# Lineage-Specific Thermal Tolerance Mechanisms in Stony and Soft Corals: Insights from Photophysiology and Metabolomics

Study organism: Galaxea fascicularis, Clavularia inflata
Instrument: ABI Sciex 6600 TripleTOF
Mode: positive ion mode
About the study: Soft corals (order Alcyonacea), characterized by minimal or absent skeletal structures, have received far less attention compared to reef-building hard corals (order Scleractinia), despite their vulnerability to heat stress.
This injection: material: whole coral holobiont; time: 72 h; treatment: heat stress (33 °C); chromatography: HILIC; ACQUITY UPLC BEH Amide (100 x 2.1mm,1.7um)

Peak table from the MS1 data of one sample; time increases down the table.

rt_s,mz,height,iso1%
257,181.061,1.3e6,-
257,105.070,1.0e6,-
257,269.190,9.2e5,-
257,169.101,8.9e5,-
257,173.081,4.5e6,-
257,233.152,1.8e6,-
257,161.094,1.5e6,-
257,144.102,1.2e6,-
257,261.045,1.1e6,-
257,171.087,1.0e6,-
258,198.053,2.9e6,-
258,230.114,1.4e6,-
258,162.112,9.7e5,-
258,173.128,9.0e5,-
259,98.097,1.2e7,6
259,182.079,7.3e6,11
259,118.086,5.0e6,7
259,319.186,4.3e6,-
259,254.161,3.5e6,-
259,82.065,2.3e6,-
259,192.123,1.2e6,-
259,83.073,1.1e6,-
259,114.103,1.1e6,-
259,218.150,1.1e6,-
259,258.065,8.5e5,-
259,396.358,3.2e6,26
259,204.079,2.0e6,-
259,214.144,9.3e5,-
259,242.087,8.7e5,-
260,74.096,9.0e6,-
260,73.076,1.4e6,-
260,120.102,1.1e6,-
261,759.398,2.7e6,44
261,170.129,8.6e5,-
261,168.069,5.6e6,-
262,398.374,1.0e6,-
263,166.086,1.4e6,-
263,95.049,1.0e6,-
263,159.115,6.8e6,-
263,240.108,6.3e6,23
